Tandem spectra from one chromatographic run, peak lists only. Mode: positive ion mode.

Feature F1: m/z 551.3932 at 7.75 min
m/z | intensity
--- | ---
551.3898 | 1000
549.4516 | 211
549.3738 | 637
548.3956 | 252
505.3307 | 230
469.0789 | 149
371.2384 | 176
369.2863 | 152
331.2153 | 165
209.0781 | 149
177.0188 | 149
153.0881 | 285
108.9313 | 146
97.0618 | 157
97.0246 | 152
81.9767 | 157

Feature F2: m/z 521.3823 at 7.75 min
m/z | intensity
--- | ---
521.3817 | 1000
519.7279 | 60
519.3646 | 481
502.3767 | 65
493.9353 | 57
461.3546 | 125
459.3365 | 62
456.3368 | 56
452.3484 | 71
451.3611 | 76
421.2423 | 77
399.3091 | 77
388.2959 | 71
318.1738 | 70
314.2839 | 56
313.2819 | 73
270.3033 | 66
265.1314 | 131
259.2156 | 74
249.1128 | 68
247.1301 | 73
244.1600 | 56
239.8786 | 70
237.1118 | 90
226.9561 | 65
225.1503 | 71
210.1096 | 56
209.1196 | 192
207.1627 | 59
191.1453 | 59
185.0556 | 56
175.1138 | 62
139.1096 | 56
123.0420 | 70
105.0665 | 57
100.1082 | 65

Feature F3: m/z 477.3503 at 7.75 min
m/z | intensity
--- | ---
477.3513 | 1000
475.3630 | 114
475.3352 | 238
475.2664 | 55
474.3500 | 67
463.3513 | 58
441.2688 | 61
437.2596 | 58
431.2676 | 53
418.3171 | 55
417.3618 | 55
358.1382 | 55
352.1052 | 73
305.1727 | 86
305.1667 | 69
293.1753 | 70
270.2478 | 62
269.1636 | 59
268.1662 | 69
264.1694 | 66
253.0893 | 69
249.1442 | 61
236.1391 | 89
235.1317 | 53
171.0613 | 70
153.0554 | 127
151.0736 | 56
125.1041 | 66
125.0730 | 84
117.0746 | 62
107.0838 | 78
94.8955 | 66
91.0627 | 73

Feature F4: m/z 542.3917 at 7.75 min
m/z | intensity
--- | ---
539.8512 | 332
539.4012 | 535
539.3546 | 303
506.3161 | 236
487.3171 | 261
485.3492 | 232
475.3408 | 668
430.3225 | 224
429.2886 | 456
387.3051 | 332
387.2701 | 299
371.2493 | 278
371.0318 | 232
369.2583 | 303
349.2751 | 245
317.1743 | 572
273.1766 | 278
263.1247 | 224
231.2208 | 236
231.1968 | 324
215.1259 | 216
215.0965 | 216
214.1560 | 228
185.1370 | 257
173.1530 | 1000
162.9976 | 236
149.1368 | 236
139.0767 | 224
117.0927 | 236
115.1114 | 560
50.9971 | 290

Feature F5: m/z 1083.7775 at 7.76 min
m/z | intensity
--- | ---
1083.7759 | 1000
1081.8392 | 9
1081.6860 | 9
1079.6893 | 7
1020.2227 | 7
955.9125 | 7
739.5323 | 7
679.4630 | 8
675.4390 | 10
643.3437 | 7
622.4338 | 8
605.3820 | 9
589.4019 | 15
585.3874 | 14
563.3978 | 11
549.3442 | 7
546.3590 | 10
543.2725 | 7
540.4304 | 8
521.3892 | 7
434.2300 | 7
433.3313 | 7
429.2998 | 8
407.0234 | 7
387.2665 | 10
379.2396 | 9
362.9195 | 15
336.9271 | 10
326.1475 | 8
279.1729 | 7
267.0963 | 10
226.1782 | 7
218.1258 | 9
204.0664 | 8
197.9784 | 8
135.0773 | 8

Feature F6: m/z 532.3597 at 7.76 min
m/z | intensity
--- | ---
532.3608 | 1000
530.4285 | 9
530.3693 | 15
529.3907 | 17
522.9022 | 10
517.4599 | 10
504.5190 | 9
487.7594 | 8
474.4395 | 10
465.3144 | 10
455.3228 | 10
452.4124 | 10
417.2893 | 15
413.9732 | 9
412.9017 | 10
369.2114 | 9
356.3384 | 9
351.8855 | 9
329.2576 | 9
318.8307 | 8
303.1708 | 9
291.2755 | 14
277.1426 | 23
251.1279 | 13
249.1088 | 14
233.8744 | 11
227.1270 | 11
221.1137 | 9
221.0637 | 9
139.0769 | 9
100.0805 | 9

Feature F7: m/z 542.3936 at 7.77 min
m/z | intensity
--- | ---
540.8519 | 463
540.3853 | 702
539.4295 | 523
539.3934 | 679
538.8552 | 411
524.3310 | 395
510.3409 | 1000
506.3161 | 411
486.3477 | 635
477.3517 | 836
476.3992 | 433
476.1475 | 411
475.3509 | 605
429.2851 | 941
427.3004 | 552
386.3514 | 478
371.2652 | 560
369.2602 | 508
359.3816 | 470
329.2468 | 440
321.2424 | 411
317.1702 | 858
313.1858 | 515
311.2190 | 582
305.1649 | 470
243.1786 | 470
185.1330 | 799
176.0362 | 418
175.1061 | 418
173.1542 | 776
144.0762 | 455
129.9886 | 425

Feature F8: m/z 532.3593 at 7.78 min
m/z | intensity
--- | ---
532.3584 | 1000
530.3847 | 24
529.3854 | 16
515.3917 | 12
515.3575 | 11
502.1266 | 10
473.3994 | 10
468.3549 | 11
467.3659 | 12
465.7038 | 13
463.3576 | 11
449.3207 | 11
387.2343 | 12
335.9440 | 10
305.1772 | 14
291.2036 | 12
277.1978 | 11
277.1714 | 16
262.1176 | 13
261.1977 | 11
251.1230 | 27
249.1077 | 19
233.1757 | 11
226.9510 | 17
219.1956 | 11
207.1024 | 12
206.1134 | 13
149.1488 | 11
111.0814 | 10

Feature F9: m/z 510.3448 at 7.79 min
m/z | intensity
--- | ---
510.3452 | 1000
508.4045 | 39
508.3685 | 31
507.3668 | 26
467.3381 | 19
445.3379 | 16
444.3439 | 13
441.3343 | 41
418.7804 | 11
384.3168 | 12
381.0725 | 13
379.2000 | 11
329.2027 | 13
318.8336 | 11
297.2201 | 11
255.1019 | 19
237.1207 | 11
233.0687 | 11
218.1987 | 11
207.1031 | 11
198.0715 | 13
197.9680 | 12
194.0787 | 13
193.0910 | 12
179.1228 | 11
135.1186 | 11
130.1538 | 11
118.0210 | 12
93.0679 | 11

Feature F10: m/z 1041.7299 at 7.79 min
m/z | intensity
--- | ---
1041.7242 | 1000
1039.7325 | 190
1039.4242 | 55
1037.6478 | 55
869.5690 | 54
805.5350 | 60
774.5614 | 54
715.6412 | 67
619.2960 | 55
585.3524 | 54
577.4005 | 152
575.3981 | 65
573.4136 | 123
561.4031 | 61
517.3045 | 61
491.3658 | 130
451.3462 | 56
430.9163 | 66
389.1776 | 59
361.6877 | 55
351.2657 | 60
342.1318 | 55
277.1492 | 56
276.2793 | 54
275.0841 | 60
257.1354 | 59
235.0787 | 56
226.9505 | 173
217.1572 | 53
214.0360 | 57
204.1568 | 67
170.0200 | 59
155.1034 | 61
121.0713 | 53
111.0395 | 61
90.9735 | 67

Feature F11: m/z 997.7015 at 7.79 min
m/z | intensity
--- | ---
997.7002 | 1000
995.6911 | 42
995.5917 | 22
994.6925 | 31
986.0856 | 21
959.6827 | 27
932.7034 | 20
775.5331 | 22
697.4590 | 27
635.4881 | 26
621.6388 | 20
585.3878 | 21
576.3378 | 21
573.4172 | 25
561.3419 | 25
533.3803 | 20
531.3958 | 20
531.3584 | 25
522.3918 | 20
507.3594 | 30
499.4567 | 20
491.3708 | 26
489.3713 | 23
449.2153 | 23
433.2392 | 20
377.2625 | 21
367.1615 | 23
352.2317 | 22
333.1544 | 20
280.2231 | 20
263.1230 | 21
262.1434 | 21
231.1359 | 21
179.1078 | 20
166.0530 | 22
131.0765 | 21

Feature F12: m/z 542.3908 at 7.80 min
m/z | intensity
--- | ---
540.3572 | 221
539.8699 | 77
539.3994 | 128
527.4214 | 77
511.8454 | 121
511.3508 | 251
510.8495 | 429
510.3417 | 1000
487.3354 | 146
447.4175 | 77
428.2950 | 77
399.2827 | 82
369.2594 | 95
336.2831 | 87
321.2027 | 89
317.1689 | 102
313.2018 | 102
311.2182 | 138
289.2388 | 89
289.1610 | 80
287.1209 | 84
284.2117 | 93
273.1647 | 79
233.1446 | 79
231.1994 | 169
215.1718 | 90
200.9520 | 85
199.0943 | 84
197.1211 | 90
189.0887 | 79
184.8958 | 79
173.1555 | 257
115.1077 | 87

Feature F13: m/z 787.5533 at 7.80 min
m/z | intensity
--- | ---
787.5513 | 1000
785.5526 | 507
784.5151 | 140
757.5077 | 189
723.5189 | 126
702.4780 | 119
676.7972 | 122
660.4465 | 119
533.2813 | 126
506.1584 | 119
492.2304 | 117
487.3484 | 119
487.2999 | 156
486.2936 | 201
475.2443 | 175
463.3337 | 122
447.3418 | 126
446.8288 | 119
445.2581 | 119
417.2164 | 143
414.2687 | 236
413.2710 | 229
394.3026 | 185
393.2989 | 222
385.3076 | 122
366.7197 | 119
318.2090 | 131
317.1705 | 119
309.1930 | 115
292.1965 | 119
249.0717 | 122
247.1392 | 145
219.0749 | 122
184.0749 | 140
165.0935 | 122
155.9987 | 115

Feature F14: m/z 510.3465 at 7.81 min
m/z | intensity
--- | ---
510.3456 | 1000
508.4130 | 45
508.3685 | 46
508.2658 | 22
507.3708 | 39
501.9579 | 18
479.3110 | 16
470.3676 | 15
468.3479 | 36
467.3525 | 181
463.3557 | 17
443.3618 | 17
443.3021 | 19
441.3942 | 17
441.3340 | 29
429.2917 | 22
427.3043 | 18
416.6635 | 20
405.8647 | 15
388.6957 | 16
319.2424 | 15
296.8092 | 17
285.1481 | 18
272.3210 | 19
259.1389 | 15
207.1112 | 17
160.0786 | 16
137.0557 | 16
135.0794 | 16

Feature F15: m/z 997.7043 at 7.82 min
m/z | intensity
--- | ---
997.7038 | 1000
995.6990 | 94
994.6694 | 47
925.5936 | 35
857.5616 | 45
819.5876 | 41
798.4630 | 35
769.0430 | 40
741.5933 | 36
725.4139 | 36
606.4239 | 73
535.3871 | 106
534.4283 | 73
534.3791 | 73
533.3809 | 120
533.1597 | 37
529.3804 | 44
490.3510 | 79
489.3645 | 68
469.3866 | 40
467.3529 | 73
429.2987 | 60
413.2752 | 42
363.2479 | 40
339.2070 | 37
277.1860 | 48
267.0375 | 38
235.1318 | 68
233.1181 | 105
226.9453 | 55
197.0851 | 43
165.0783 | 35
163.9790 | 40
158.9641 | 35
145.0251 | 45
124.8507 | 38

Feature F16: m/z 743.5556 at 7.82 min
m/z | intensity
--- | ---
743.5561 | 1000
741.5638 | 43
741.5079 | 71
741.4738 | 80
740.4903 | 57
739.5101 | 47
725.8331 | 45
700.4459 | 68
625.4182 | 49
621.4050 | 43
573.3427 | 43
532.3428 | 43
465.3739 | 47
460.1967 | 44
445.2848 | 51
435.3034 | 46
421.3133 | 73
418.2353 | 45
417.2336 | 122
409.3209 | 43
405.1837 | 47
401.2377 | 68
389.2918 | 44
387.2074 | 42
380.2311 | 80
379.2224 | 109
297.1691 | 42
284.2825 | 45
283.1437 | 47
251.1287 | 48
243.1699 | 44
240.1344 | 44
233.1190 | 47
211.0937 | 50
137.0161 | 44
75.9245 | 45

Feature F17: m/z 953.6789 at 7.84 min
m/z | intensity
--- | ---
953.6766 | 1000
951.6208 | 40
950.6473 | 51
950.5989 | 35
949.6810 | 40
949.6376 | 36
813.6287 | 34
703.4030 | 29
654.4223 | 35
631.4182 | 29
601.3335 | 29
573.3918 | 35
573.3583 | 30
572.4026 | 38
552.3813 | 31
533.3693 | 28
517.4017 | 34
501.3829 | 31
494.3432 | 38
491.3678 | 126
490.3603 | 116
489.3568 | 253
484.3536 | 34
483.3585 | 30
481.3561 | 35
478.3576 | 67
477.3603 | 127
477.2595 | 30
430.9136 | 31
429.2898 | 67
361.1597 | 30
234.1189 | 42
233.1153 | 218
226.9417 | 31
201.1344 | 29
108.0554 | 30

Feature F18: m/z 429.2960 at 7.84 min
m/z | intensity
--- | ---
429.2949 | 1000
427.3135 | 73
426.3941 | 43
426.2946 | 81
415.2491 | 78
412.3811 | 68
402.3517 | 103
391.2923 | 146
374.0995 | 101
328.3169 | 103
311.3061 | 121
308.2263 | 88
287.1940 | 113
241.1899 | 91
226.9507 | 58
215.9202 | 58
201.2331 | 73
191.0320 | 295
177.0087 | 96
175.1510 | 126
173.0965 | 93
173.0285 | 146
153.0528 | 96
121.0914 | 134
65.0220 | 128

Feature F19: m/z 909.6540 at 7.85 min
m/z | intensity
--- | ---
909.6527 | 1000
908.0615 | 16
907.6117 | 35
907.5522 | 15
906.6498 | 22
906.5641 | 17
905.6633 | 14
905.6077 | 22
799.4878 | 14
765.2720 | 14
665.7332 | 13
656.4434 | 13
649.4365 | 19
614.3845 | 14
613.3818 | 24
529.3424 | 18
522.4214 | 13
501.3234 | 13
489.3587 | 21
477.3497 | 14
447.3475 | 24
430.3636 | 14
429.2941 | 21
365.1689 | 14
317.1751 | 18
313.0769 | 14
235.1476 | 19
233.1496 | 16
233.1166 | 16
226.9507 | 15
226.8788 | 14
225.1031 | 20
207.1346 | 13
191.1042 | 19
170.1061 | 13
129.9855 | 14

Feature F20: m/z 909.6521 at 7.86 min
m/z | intensity
--- | ---
909.6544 | 1000
907.6786 | 31
907.5982 | 20
906.6285 | 43
905.6154 | 23
900.9227 | 17
895.6138 | 18
774.4932 | 17
746.9346 | 19
647.4073 | 23
629.4111 | 20
621.3696 | 18
616.4194 | 21
615.4230 | 23
586.3375 | 18
572.3896 | 25
545.2830 | 17
537.3337 | 18
511.2741 | 23
489.3555 | 22
465.3487 | 19
460.3620 | 20
448.3498 | 21
433.2085 | 18
359.2131 | 26
256.1238 | 20
245.0412 | 18
242.1054 | 20
233.1193 | 52
229.0439 | 19
221.1176 | 22
191.1041 | 30
181.1522 | 19
173.1075 | 20
149.0549 | 17
135.0823 | 18

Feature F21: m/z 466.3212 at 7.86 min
m/z | intensity
--- | ---
466.3219 | 1000
464.3922 | 64
464.3322 | 91
463.4391 | 75
463.3255 | 110
451.3487 | 101
437.5360 | 53
437.2491 | 51
436.9539 | 51
433.3368 | 59
429.3103 | 53
425.3382 | 64
418.3637 | 56
405.3095 | 80
395.0823 | 51
381.3193 | 57
365.2609 | 53
357.0945 | 62
318.2036 | 75
288.1964 | 70
285.1628 | 85
265.9627 | 77
235.2975 | 59
207.1493 | 72
197.9847 | 81
195.1283 | 64
191.1269 | 80
190.1330 | 73
177.1149 | 72
143.1592 | 65
109.0688 | 99
97.0622 | 80

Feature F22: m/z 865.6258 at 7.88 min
m/z | intensity
--- | ---
865.6243 | 1000
863.5862 | 46
863.0638 | 12
862.6569 | 20
861.5903 | 19
842.7443 | 12
795.0355 | 12
787.1941 | 14
756.5233 | 12
743.5729 | 13
733.5593 | 13
665.4666 | 12
579.3370 | 12
539.3407 | 13
491.3591 | 18
421.2572 | 11
401.1361 | 12
393.2419 | 11
377.2445 | 11
376.2179 | 11
369.1799 | 13
361.1745 | 11
321.2324 | 19
297.1821 | 12
284.1457 | 12
271.1613 | 11
271.1335 | 12
227.1964 | 11
226.9563 | 11
193.1386 | 13
184.8803 | 12
162.0955 | 14
159.1218 | 15
150.0931 | 13
141.8889 | 14
107.0861 | 12

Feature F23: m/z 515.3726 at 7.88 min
m/z | intensity
--- | ---
515.3672 | 306
513.4139 | 83
513.3428 | 114
512.6904 | 51
479.4167 | 57
444.8026 | 86
442.5282 | 60
397.3694 | 53
349.2723 | 64
340.9020 | 83
312.0926 | 54
301.2078 | 57
263.1227 | 107
262.1438 | 95
261.1461 | 1000
260.9779 | 75
257.2575 | 60
249.8767 | 66
241.9503 | 59
235.1310 | 100
234.1204 | 266
233.1159 | 924
231.1066 | 53
171.1165 | 76
163.1199 | 60
157.0965 | 72
151.1889 | 64
133.0995 | 66
107.9232 | 73
93.0759 | 69
88.8882 | 91
60.0152 | 70

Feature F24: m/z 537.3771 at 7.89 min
m/z | intensity
--- | ---
537.3830 | 1000
535.3948 | 744
534.3890 | 256
522.8984 | 173
517.3068 | 134
515.3594 | 122
481.3257 | 152
445.2892 | 140
443.5076 | 119
438.2718 | 122
341.3059 | 131
330.2439 | 134
321.2787 | 122
311.2395 | 128
286.1268 | 137
280.1642 | 131
279.1453 | 116
278.1443 | 176
267.1487 | 152
265.1924 | 128
265.1017 | 116
257.2416 | 119
257.0502 | 182
254.2682 | 182
234.1485 | 119
227.1215 | 116
226.1246 | 122
225.1125 | 238
211.1375 | 116
207.8794 | 125
193.1248 | 131
191.1073 | 128
176.0839 | 146
151.1082 | 116
132.9940 | 167
121.1002 | 134

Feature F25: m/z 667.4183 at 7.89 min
m/z | intensity
--- | ---
667.4131 | 89
665.4839 | 354
664.9460 | 111
664.4940 | 115
622.4096 | 240
621.4150 | 271
605.4611 | 87
601.4399 | 146
600.4301 | 441
599.4261 | 1000
591.3063 | 82
572.3845 | 82
491.3723 | 81
453.2213 | 109
440.3098 | 82
428.3665 | 114
415.2075 | 81
409.2580 | 114
407.2338 | 85
399.2704 | 82
399.0559 | 108
374.2111 | 84
367.2200 | 81
365.1366 | 152
359.2105 | 93
354.2212 | 81
353.2360 | 104
335.2604 | 90
321.1718 | 89
317.1787 | 104
311.3026 | 87
289.1654 | 82
153.0947 | 81
149.1105 | 96
121.1076 | 89
95.0838 | 89

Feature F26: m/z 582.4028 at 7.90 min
m/z | intensity
--- | ---
582.4030 | 1000
580.7231 | 5
580.4130 | 10
579.4950 | 9
579.4208 | 14
579.3578 | 8
574.9966 | 6
543.5256 | 5
517.3868 | 8
515.3699 | 9
445.2967 | 10
329.1339 | 5
283.2669 | 6
233.1147 | 10

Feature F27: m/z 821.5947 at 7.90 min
m/z | intensity
--- | ---
821.5945 | 1000
819.5768 | 50
818.6008 | 14
818.5394 | 27
817.5583 | 21
817.5369 | 27
802.7430 | 10
788.9655 | 10
728.5162 | 12
663.3517 | 10
544.3928 | 12
543.3030 | 12
513.3501 | 16
513.3167 | 17
478.3512 | 16
451.3204 | 11
433.3243 | 11
393.2282 | 10
365.1875 | 14
361.1914 | 11
345.1541 | 12
323.1734 | 10
321.9441 | 10
320.1234 | 11
317.2126 | 10
307.1715 | 11
306.1477 | 10
301.1615 | 11
272.1564 | 11
271.1555 | 10
246.0991 | 10
184.0692 | 10
181.0707 | 10
164.0958 | 10
158.9652 | 11
151.0709 | 10

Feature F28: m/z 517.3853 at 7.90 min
m/z | intensity
--- | ---
517.3852 | 407
515.3582 | 44
514.4219 | 29
262.1488 | 156
261.1465 | 1000
234.1151 | 35
233.1142 | 149
163.1133 | 40
135.1115 | 24
107.9372 | 22
105.0711 | 22
86.8820 | 20
56.9194 | 20

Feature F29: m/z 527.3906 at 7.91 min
m/z | intensity
--- | ---
527.3901 | 1000
525.4103 | 128
525.3951 | 122
525.3594 | 105
524.8758 | 98
485.6564 | 94
477.1357 | 77
473.3210 | 139
469.3848 | 174
461.3451 | 69
443.2987 | 150
441.3682 | 75
431.6839 | 90
415.2715 | 83
403.3077 | 92
398.9031 | 90
382.4592 | 96
373.1757 | 92
338.3571 | 86
323.2405 | 86
307.9143 | 101
301.1741 | 88
291.1558 | 88
285.1878 | 92
267.1572 | 81
211.2695 | 73
189.0229 | 84
184.8917 | 79
173.1507 | 77
173.0120 | 68
168.8992 | 86
159.0759 | 98
135.1161 | 88
131.0832 | 75
107.0836 | 99
97.0616 | 68

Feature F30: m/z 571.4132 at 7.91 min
m/z | intensity
--- | ---
571.4091 | 1000
569.4059 | 338
569.3174 | 65
568.4188 | 66
567.8911 | 72
527.4072 | 77
512.3954 | 115
502.3044 | 79
501.3556 | 86
463.3632 | 66
459.7704 | 65
458.3117 | 73
457.3220 | 65
429.2853 | 117
387.2574 | 120
371.2470 | 99
355.7744 | 70
337.1072 | 70
318.1693 | 91
318.0207 | 76
317.1746 | 521
315.1961 | 83
315.1591 | 119
289.1675 | 72
287.1186 | 72
247.0827 | 65
232.9714 | 80
231.1967 | 99
212.9956 | 66
173.1533 | 73
149.1341 | 77
139.0336 | 66
121.0996 | 66
117.0933 | 105
95.0833 | 66
73.9311 | 70

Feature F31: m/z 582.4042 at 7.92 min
m/z | intensity
--- | ---
582.7945 | 5
582.5964 | 6
582.4036 | 1000
582.2828 | 5
581.9069 | 7
581.4242 | 8
581.4167 | 7
581.3981 | 10

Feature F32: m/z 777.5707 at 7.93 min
m/z | intensity
--- | ---
777.5694 | 1000
776.0349 | 20
775.5432 | 70
774.5440 | 23
773.5214 | 16
772.4780 | 11
757.5501 | 13
752.8878 | 9
741.8903 | 9
709.4966 | 12
686.4067 | 10
661.4501 | 9
635.4430 | 12
617.4343 | 10
549.4297 | 9
544.2960 | 13
536.9031 | 13
525.2864 | 10
486.2999 | 13
445.3301 | 9
443.3385 | 9
419.2302 | 12
381.1774 | 11
349.1781 | 10
348.2498 | 10
343.1956 | 9
338.2258 | 9
305.2223 | 10
302.1530 | 9
265.9659 | 14
217.0754 | 12
199.1532 | 11
184.0737 | 14
167.1052 | 12
165.0969 | 10
153.9540 | 9

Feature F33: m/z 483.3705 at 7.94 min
m/z | intensity
--- | ---
483.3677 | 1000
481.2622 | 155
480.3885 | 79
480.3297 | 76
454.9824 | 63
453.9826 | 61
441.3333 | 94
437.3203 | 68
418.8048 | 85
416.2531 | 78
413.2806 | 78
402.8330 | 70
359.1735 | 61
347.2597 | 81
345.1951 | 70
337.2099 | 78
331.1865 | 76
318.0529 | 87
313.2447 | 66
281.0859 | 70
242.1226 | 81
238.9000 | 61
214.0128 | 68
213.8644 | 85
212.9900 | 98
209.1305 | 113
202.0767 | 59
195.1383 | 68
183.9669 | 72
179.1974 | 70
152.8064 | 63
143.0846 | 79
136.9136 | 114
130.0744 | 66
107.0837 | 74
99.0465 | 63

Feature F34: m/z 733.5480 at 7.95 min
m/z | intensity
--- | ---
733.5469 | 1000
731.6419 | 9
731.5294 | 34
731.4869 | 26
730.9974 | 8
730.5212 | 8
729.5157 | 11
671.8690 | 9
645.4592 | 12
548.2163 | 10
533.3870 | 9
503.2998 | 11
477.3615 | 12
461.3434 | 8
430.9141 | 9
416.2732 | 8
413.2664 | 13
408.2891 | 9
401.2384 | 17
349.2912 | 10
343.2376 | 8
337.1056 | 11
335.1837 | 8
323.1780 | 8
308.1638 | 8
305.1749 | 15
305.1404 | 16
226.9500 | 15
160.9707 | 9
158.9600 | 8
146.0404 | 9
145.1023 | 8
139.9910 | 8
134.0741 | 9
110.0344 | 8
99.0766 | 10

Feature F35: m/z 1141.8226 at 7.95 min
m/z | intensity
--- | ---
1141.8224 | 1000
1139.9086 | 11
1139.8508 | 9
1138.7875 | 14
1137.7588 | 11
1137.6937 | 14
991.6805 | 9
970.8013 | 10
746.4666 | 10
728.4202 | 9
674.3608 | 10
663.4886 | 9
635.2704 | 9
625.4721 | 10
617.4656 | 10
589.4005 | 11
582.3616 | 10
563.3533 | 9
561.4199 | 9
514.2454 | 10
496.2998 | 10
485.2736 | 9
469.3520 | 10
467.2735 | 10
466.4357 | 9
424.1219 | 10
409.0890 | 10
380.1936 | 10
373.1801 | 9
362.9276 | 10
347.2242 | 10
295.3014 | 9
226.9475 | 10
191.0342 | 10
123.0446 | 10
60.8934 | 10

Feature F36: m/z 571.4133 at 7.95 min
m/z | intensity
--- | ---
571.4053 | 720
569.8870 | 177
569.4208 | 392
569.3857 | 321
568.4213 | 812
568.3796 | 159
551.0425 | 209
487.3276 | 218
485.3433 | 175
478.7730 | 116
429.2857 | 334
387.2670 | 183
369.2675 | 166
347.2724 | 121
319.1743 | 166
317.1714 | 1000
315.1588 | 377
313.1423 | 188
311.2142 | 168
295.8518 | 127
272.1953 | 134
255.1514 | 246
239.1009 | 140
233.1743 | 138
232.1992 | 134
231.1965 | 271
213.2290 | 129
197.1192 | 131
186.1371 | 127
185.1354 | 123
173.1556 | 487
122.0540 | 121
117.0923 | 220
116.1152 | 196
115.1136 | 190

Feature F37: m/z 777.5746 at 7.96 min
m/z | intensity
--- | ---
777.5699 | 1000
776.0491 | 61
775.5333 | 290
774.8332 | 57
774.5371 | 138
773.5342 | 187
760.5383 | 64
747.0099 | 53
619.4572 | 52
521.3267 | 79
520.2946 | 81
519.2889 | 138
496.3752 | 53
493.3097 | 55
485.3002 | 83
484.2622 | 74
479.3301 | 57
477.3513 | 70
475.2595 | 52
463.3487 | 56
441.3205 | 52
431.2545 | 52
423.3524 | 52
401.1484 | 52
384.7436 | 53
383.2317 | 56
343.2479 | 52
305.1899 | 62
305.1656 | 73
283.0443 | 58
265.9661 | 67
236.1124 | 56
215.1469 | 59
184.0774 | 59
177.1544 | 53
135.1169 | 60

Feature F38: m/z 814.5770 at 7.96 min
m/z | intensity
--- | ---
814.5715 | 1000
812.6923 | 40
812.5930 | 56
812.5222 | 63
811.6240 | 36
811.5829 | 64
810.5671 | 38
810.5143 | 46
782.9937 | 29
780.1141 | 40
762.1679 | 30
758.7681 | 32
743.5447 | 36
661.4669 | 32
615.4006 | 46
585.2396 | 33
562.2494 | 29
533.4040 | 32
531.3632 | 33
517.4040 | 31
511.3860 | 38
501.4251 | 32
486.2992 | 33
473.3597 | 64
424.4783 | 34
419.2138 | 32
369.2160 | 33
365.1418 | 46
337.1078 | 35
270.9880 | 30
252.1105 | 31
217.1817 | 35
215.1469 | 35
209.0912 | 31
158.9660 | 32

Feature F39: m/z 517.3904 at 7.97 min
m/z | intensity
--- | ---
517.3921 | 408
515.3707 | 65
513.3810 | 26
411.0791 | 23
322.0036 | 20
303.7159 | 23
275.1628 | 21
263.7670 | 24
263.1570 | 41
262.1517 | 241
261.1479 | 1000
251.1206 | 29
219.0999 | 22
215.2406 | 24
207.1037 | 23
179.1480 | 36
133.1091 | 28
119.0875 | 23
98.8869 | 29
97.0643 | 23
95.0479 | 27
72.0476 | 23

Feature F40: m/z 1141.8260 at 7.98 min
m/z | intensity
--- | ---
1141.8235 | 1000
1139.8025 | 32
1139.6852 | 22
1139.6255 | 16
1014.6516 | 14
946.0864 | 13
859.6697 | 13
743.6238 | 13
659.4595 | 14
654.4752 | 13
634.4650 | 13
633.4301 | 17
631.4633 | 23
615.4191 | 18
575.3763 | 12
563.3732 | 13
561.4351 | 13
555.3922 | 14
526.2793 | 13
508.3920 | 14
479.3702 | 12
430.9067 | 19
419.2798 | 14
399.2397 | 12
369.2931 | 14
333.1275 | 14
307.2025 | 14
265.9668 | 12
226.9523 | 20
222.1065 | 14
205.0570 | 14
193.1171 | 14
161.0217 | 12
79.9286 | 16
74.8819 | 14
48.9701 | 13

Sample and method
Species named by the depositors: Homo sapiens
Mass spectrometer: maXis
Preparation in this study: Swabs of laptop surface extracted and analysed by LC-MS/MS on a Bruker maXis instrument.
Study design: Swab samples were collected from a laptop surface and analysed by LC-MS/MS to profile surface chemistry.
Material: laptop surface swab
Setting: laptop surface
Study: laptop v3
